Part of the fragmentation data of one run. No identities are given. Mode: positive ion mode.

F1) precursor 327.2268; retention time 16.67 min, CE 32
57.0694   23,
80.9476   24,
89.0587   24,
98.9842   372,
105.0336   320,
137.0233   999,
137.0464   31,
174.9914   83,
215.0702   772,
249.1473   55

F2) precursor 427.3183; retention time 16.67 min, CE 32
133.0347   103,
161.0295   999,
184.0736   71,
413.2595   87

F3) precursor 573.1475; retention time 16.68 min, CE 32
113.9580   25,
264.2695   29,
302.8033   31,
493.2480   26,
573.1478   999

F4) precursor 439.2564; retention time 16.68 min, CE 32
80.9479   999

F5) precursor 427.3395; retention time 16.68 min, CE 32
95.0854   70,
133.0348   119,
161.0295   999,
184.0735   141,
259.0037   65,
264.2683   76,
341.3065   59,
381.3545   45,
395.2243   57,
413.2646   101

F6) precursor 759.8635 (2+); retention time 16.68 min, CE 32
125.0004   46,
184.0736   999,
185.0763   100,
341.3060   62,
381.2317   142,
382.2343   47,
383.1668   59,
397.9043   29,
405.8697   46,
419.2460   83,
420.2468   33,
433.2625   80,
434.2592   26,
435.9233   46,
437.2573   39,
439.9149   138,
453.9268   47,
584.8970   36,
596.8949   72,
597.8892   32,
598.8904   457,
599.8922   132,
600.8904   41,
612.8871   28,
685.5059   27,
757.8681   93,
759.8697   30,
920.8459   45

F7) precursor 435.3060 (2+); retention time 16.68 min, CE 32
71.0856   92,
81.0699   51,
83.0855   45,
85.1011   69,
95.0854   76,
97.1011   56,
109.1013   50,
125.0189   150,
137.0190   248,
155.0296   313,
167.9827   44,
168.9790   64,
184.0730   98,
237.1081   48,
251.1244   33,
265.1368   38,
335.2164   51,
343.1949   52,
345.2361   48,
361.2082   60,
363.2485   364,
391.2795   358,
401.2845   77,
403.2805   248,
421.2901   999,
423.2588   109,
425.8019   57,
426.7988   56

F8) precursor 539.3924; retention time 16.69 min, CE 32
184.0759   36,
445.2605   41,
507.3662   781,
539.3919   999

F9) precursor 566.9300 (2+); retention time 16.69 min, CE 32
81.0698   247,
83.0858   155,
85.1012   250,
95.0856   386,
97.1014   233,
109.1013   279,
111.1172   122,
123.1169   141,
208.9958   121,
241.0214   228,
254.1448   205,
267.2679   302,
341.2014   135,
341.3036   999,
342.1973   384,
342.3073   222,
387.2754   442,
387.7758   213,
388.2769   129,
415.2352   264,
416.2338   278,
433.2455   455,
434.2449   352,
435.2432   113,
489.2745   196,
490.2730   159,
507.2818   289,
508.2828   142

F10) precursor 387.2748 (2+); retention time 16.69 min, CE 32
57.0702   827,
67.0543   202,
71.0857   723,
81.0701   391,
83.0853   227,
85.1013   495,
95.0856   680,
97.1013   314,
109.1012   416,
111.1169   169,
123.1171   214,
166.9853   165,
208.9948   298,
241.0209   543,
254.1446   172,
267.2674   163,
341.1993   200,
341.3040   581,
342.1995   229,
415.2337   373,
416.2322   160,
431.2456   191,
432.2522   183,
433.2462   999,
434.2462   464,
489.2743   369,
490.2669   199,
507.2840   241

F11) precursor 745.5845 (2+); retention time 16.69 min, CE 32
109.1010   145,
111.1170   72,
123.1167   89,
241.0217   116,
254.1447   107,
267.2682   304,
339.1987   187,
340.1978   80,
341.2038   80,
341.3043   999,
342.1992   105,
342.3087   164,
357.2080   132,
386.2784   104,
386.7764   114,
387.2753   900,
387.7762   331,
413.2322   124,
415.2351   217,
416.2331   130,
431.2464   174,
432.2465   67,
433.2456   331,
434.2421   167,
489.2708   150,
507.2829   230,
754.5405   66,
773.5351   73

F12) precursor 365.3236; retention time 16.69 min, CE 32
63.0418   11,
81.0524   18,
99.0628   84,
218.8684   6,
291.2878   15,
336.9306   11,
347.3135   11,
365.3235   999

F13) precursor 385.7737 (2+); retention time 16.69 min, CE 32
57.0701   454,
67.0545   119,
69.0700   110,
71.0856   453,
81.0700   246,
83.0853   140,
85.1010   289,
95.0856   405,
97.1013   163,
109.1014   257,
111.1174   81,
123.1167   107,
146.9744   185,
164.9845   414,
221.0113   154,
239.0210   196,
267.2687   79,
337.1826   132,
338.1989   181,
339.1987   520,
341.3051   324,
356.2087   98,
357.2090   393,
413.2367   200,
430.2515   176,
431.2457   999,
432.2482   149,
487.2708   197

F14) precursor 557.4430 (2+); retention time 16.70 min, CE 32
85.1014   21,
95.0856   20,
112.0282   117,
131.0017   80,
223.0492   65,
245.1587   182,
245.6610   32,
323.2256   123,
341.2312   82,
378.2892   999,
378.7902   317,
415.2733   61

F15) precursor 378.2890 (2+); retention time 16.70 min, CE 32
57.0702   111,
69.0696   18,
71.0857   94,
81.0700   34,
83.0856   26,
85.1013   68,
95.0855   62,
97.1010   27,
109.1013   36,
112.0283   251,
131.0018   168,
149.0125   79,
208.1376   25,
223.0490   142,
245.1587   393,
245.6606   73,
289.1024   20,
323.2259   187,
324.2278   22,
341.2328   220,
342.2321   32,
343.3109   63,
350.1572   56,
355.2484   21,
378.2874   999,
397.2607   21,
415.2727   108,
416.2715   18

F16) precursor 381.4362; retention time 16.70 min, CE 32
248.8447   984,
302.7980   999

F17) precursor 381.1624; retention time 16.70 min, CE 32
53.9941   920,
178.1326   977,
252.1046   914,
298.1243   999

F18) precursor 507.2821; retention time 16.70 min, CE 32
95.0855   37,
148.9743   72,
158.9956   69,
166.9851   254,
170.9948   63,
173.0105   94,
174.9903   104,
181.0525   50,
185.0126   49,
187.0263   49,
189.0062   92,
190.9851   67,
192.9996   46,
195.0675   56,
205.0005   61,
208.9953   80,
223.0114   95,
233.0325   92,
237.1154   68,
241.0228   51,
247.0484   63,
341.1982   85,
341.3041   206,
342.2043   55,
359.2096   76,
415.2348   249,
433.2458   999,
489.2720   216

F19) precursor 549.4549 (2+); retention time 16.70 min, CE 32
81.0697   42,
83.0854   27,
85.1011   66,
95.0856   78,
97.1012   54,
104.0395   81,
109.1013   59,
111.1165   21,
123.1166   29,
133.0354   47,
159.0505   25,
207.0311   23,
207.0713   173,
237.1704   258,
237.6733   67,
267.2687   34,
307.2490   20,
341.3047   106,
343.2671   37,
361.2830   51,
370.1912   30,
370.3005   999,
370.8019   432,
399.2957   570,
399.4152   22,
400.2966   119,
455.3278   21,
473.3323   32

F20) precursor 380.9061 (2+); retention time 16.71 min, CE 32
70.1592   744,
77.2266   864,
95.3180   802,
95.3300   999,
106.8123   620,
178.9327   716,
200.7724   645

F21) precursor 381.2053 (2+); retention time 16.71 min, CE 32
60.4690   611,
62.5064   621,
95.3179   999,
95.3301   763,
96.0047   612,
98.1495   601,
202.3643   780,
335.2851   747,
579.7351   699

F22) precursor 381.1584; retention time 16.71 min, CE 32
51.0128   884,
51.9117   830,
68.0132   999

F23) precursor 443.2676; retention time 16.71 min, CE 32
112.9916   43,
176.9693   43,
194.9795   27,
323.2259   691,
341.2361   999,
355.2544   75,
359.2478   82,
397.2615   154,
411.2359   28

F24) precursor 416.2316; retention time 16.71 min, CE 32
73.9564   57,
131.9632   54,
135.9571   81,
149.9724   367,
154.0205   66,
155.9623   105,
167.9842   97,
168.0357   76,
171.9936   115,
175.9899   52,
182.0518   76,
186.0100   120,
189.0071   61,
190.0032   181,
196.0685   73,
200.0256   77,
204.0203   100,
214.0422   63,
254.0735   62,
338.1646   153,
340.1818   157,
342.1959   737,
360.2076   999,
368.2106   250,
374.2234   176,
378.2171   417,
386.2253   158,
416.2364   292

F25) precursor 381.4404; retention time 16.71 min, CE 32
207.0462   719,
302.7709   999

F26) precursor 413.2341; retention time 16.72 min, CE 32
57.0699   27,
70.9578   33,
72.9361   24,
81.0702   26,
85.1012   28,
91.0541   25,
95.0855   35,
100.9678   26,
128.9621   43,
146.9740   541,
160.9890   30,
164.9848   62,
171.0042   80,
184.9880   34,
189.0154   70,
301.1413   283,
333.1509   30,
335.1670   171,
337.1833   229,
339.1981   523,
355.1859   58,
357.1066   29,
357.2086   999,
365.2112   30,
371.2247   133,
375.2191   131,
381.2983   46,
395.2188   56

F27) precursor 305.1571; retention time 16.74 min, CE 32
51.9405   46,
67.9352   69,
84.9375   25,
102.9479   17,
184.8625   12,
200.8573   13,
201.8662   85,
202.8736   224,
203.8803   63,
216.8901   35,
217.8591   28,
218.8685   281,
218.9171   13,
219.8744   100,
220.8840   376,
220.9345   12,
221.8853   31,
230.8676   27,
232.8836   17,
234.8991   65,
236.8798   16,
242.9046   56,
272.9542   16,
276.8551   18,
276.9440   12,
277.8530   16,
290.9641   95,
305.1584   999

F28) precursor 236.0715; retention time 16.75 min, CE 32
51.9401   164,
57.0707   167,
67.9355   192,
80.9478   239,
82.9449   261,
83.9301   306,
106.9443   202,
107.9614   999,
118.9430   172,
119.9512   204,
125.9722   394,
130.9433   511,
174.0064   685,
176.0258   281,
189.9571   280,
207.9675   402,
225.9791   202

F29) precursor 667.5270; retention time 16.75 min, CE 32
184.0744   64,
385.3301   22,
443.2788   17,
635.4152   36,
667.5323   999

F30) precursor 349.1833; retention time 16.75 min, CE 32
55.0542   10,
64.9768   9,
139.0158   20,
200.8797   20,
216.8752   21,
218.8893   20,
272.9825   73,
302.9460   28,
320.9536   30,
349.1838   999

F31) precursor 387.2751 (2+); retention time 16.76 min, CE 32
57.0705   307,
73.0467   389,
80.9482   596,
82.9453   409,
91.0584   278,
91.5635   223,
95.0853   451,
121.3243   280,
195.1373   537,
285.0080   462,
292.3315   244,
355.0702   999,
409.1961   265

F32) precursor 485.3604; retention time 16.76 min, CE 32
53.9254   30,
53.9317   11,
111.0602   5,
186.9488   6,
302.7916   9,
313.9554   13,
485.3614   999

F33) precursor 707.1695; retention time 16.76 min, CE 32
66.9208   20,
80.9483   25,
86.0964   49,
124.9992   48,
184.0736   605,
185.0793   32,
387.9303   21,
707.1706   999

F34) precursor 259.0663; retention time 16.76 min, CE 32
51.9405   25,
67.9349   32,
80.9481   42,
82.9454   64,
100.9386   22,
167.0202   97,
170.1190   39,
183.0164   71,
185.0295   270,
197.0292   151,
201.0262   96,
201.8654   50,
203.8827   23,
213.0268   41,
215.0401   999,
215.0876   46,
218.8708   92,
219.8763   81,
220.8846   27,
227.0487   77,
231.0382   64,
245.0505   964

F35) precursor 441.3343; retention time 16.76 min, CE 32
75.0289   163,
80.9471   196,
82.9453   327,
86.0962   241,
124.9991   195,
159.8906   181,
184.0741   999,
315.1581   901

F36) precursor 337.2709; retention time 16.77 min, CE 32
51.9404   102,
67.9349   184,
80.9477   124,
84.9373   74,
190.8749   89,
200.8535   78,
201.8655   208,
202.8728   652,
203.8790   236,
208.8835   193,
216.8857   131,
218.8674   999,
219.8738   218,
220.8839   663,
230.8702   119,
232.8831   71,
234.9007   128,
242.9044   156,
248.8783   67,
258.8628   226,
272.9530   114,
290.9634   547,
308.8954   130,
308.9806   465,
320.9588   82,
322.9153   149,
335.1621   78,
337.2675   885

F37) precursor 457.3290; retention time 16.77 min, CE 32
51.0785   33,
80.9479   64,
162.9881   36,
181.1713   38,
411.2372   46,
457.3333   999

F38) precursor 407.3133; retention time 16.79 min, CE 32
66.9880   13,
80.9473   14,
210.8700   11,
220.7883   11,
264.7293   13,
335.1723   14,
407.3160   999

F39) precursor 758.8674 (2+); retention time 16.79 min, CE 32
124.9993   50,
149.0444   70,
167.0555   47,
184.0736   999,
221.0857   29,
225.0428   47,
239.0958   63,
281.0513   52,
285.0100   29,
299.0620   290,
300.0633   46,
344.9747   27,
355.0706   52,
359.0294   110,
360.0286   27,
415.0364   54,
429.0897   63,
435.9228   26,
439.9169   60,
503.1083   68,
596.8932   62,
598.8903   169,
599.8915   77,
612.8903   27,
613.8968   29,
755.8630   25,
758.8679   68,
917.8331   27

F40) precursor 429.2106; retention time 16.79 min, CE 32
73.0469   639,
80.9476   537,
184.0723   442,
299.3550   361,
302.7763   423,
317.0836   750,
359.0257   999,
395.7629   356,
409.0158   366

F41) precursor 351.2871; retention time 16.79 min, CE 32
67.9349   91,
80.9474   131,
84.9377   101,
102.9488   59,
139.0158   83,
184.8626   77,
200.8576   54,
201.8658   122,
202.8732   646,
203.8780   172,
216.8892   97,
218.8677   693,
219.8739   159,
220.8844   699,
221.8858   60,
230.8693   102,
234.9002   107,
258.8636   116,
272.9794   53,
274.9792   162,
286.9303   68,
304.9423   731,
305.9441   138,
322.9554   999,
323.9613   166,
336.9605   78,
340.9599   136,
351.2848   584

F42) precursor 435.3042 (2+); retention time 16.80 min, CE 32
86.0966   128,
95.0852   22,
102.0919   22,
124.9996   43,
184.0735   999,
185.0754   46,
251.1223   42,
259.0004   75,
260.2385   24,
262.2506   46,
264.2695   64,
273.9994   26,
277.0131   23,
318.1710   43,
403.2449   22,
421.2869   21,
426.3014   153,
426.7990   364,
427.3006   156,
668.5240   35

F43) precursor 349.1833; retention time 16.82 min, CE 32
80.9471   12,
139.0149   20,
200.8791   13,
216.8731   18,
218.8902   18,
272.9811   75,
302.9460   25,
320.9541   30,
349.1826   999

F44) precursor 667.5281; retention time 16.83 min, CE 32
80.9491   32,
119.0338   27,
184.0749   51,
188.1050   35,
270.2810   30,
648.6351   33,
667.5320   999

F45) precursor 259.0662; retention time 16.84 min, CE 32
51.9402   27,
67.9352   34,
80.9480   36,
82.9449   36,
167.0206   104,
167.0475   21,
170.1164   33,
183.0150   47,
185.0289   316,
197.0315   146,
199.0548   20,
201.0246   80,
201.8665   49,
203.8824   29,
213.0248   36,
215.0402   969,
218.8672   110,
219.8765   85,
220.8815   30,
227.0493   85,
231.0368   54,
245.0509   999

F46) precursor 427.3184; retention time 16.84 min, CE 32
184.0736   5,
427.3182   999

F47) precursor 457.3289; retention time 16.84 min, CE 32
50.8111   32,
50.8171   12,
439.3183   30,
457.3301   999

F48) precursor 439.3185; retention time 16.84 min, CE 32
439.0972   8,
439.3186   999

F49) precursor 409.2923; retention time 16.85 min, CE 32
69.0701   630,
71.0855   598,
80.9480   999,
109.1002   656,
373.9825   655

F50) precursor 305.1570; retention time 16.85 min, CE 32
51.9404   48,
67.9351   69,
84.9375   22,
102.9483   16,
183.8559   12,
184.8626   18,
200.8578   15,
201.8654   81,
202.8730   211,
203.8799   71,
216.8896   36,
217.8596   21,
218.8681   278,
219.8748   80,
220.8842   337,
220.9346   12,
221.8839   35,
230.8686   28,
232.8827   23,
234.9004   60,
236.8810   14,
242.9040   39,
272.9505   14,
276.8525   17,
277.8496   12,
290.9622   94,
291.9633   14,
305.1581   999

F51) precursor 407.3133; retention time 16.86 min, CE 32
199.7916   928,
302.8148   999

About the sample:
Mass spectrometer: Thermo Q Exactive HF-X Orbitrap
Run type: pooled QC
Sample: chromatography: Reversed phase; Acquity UPLC HSS T3 C18 (100 x 2.1mm, 1.8um); material: Seminal plasma
Title: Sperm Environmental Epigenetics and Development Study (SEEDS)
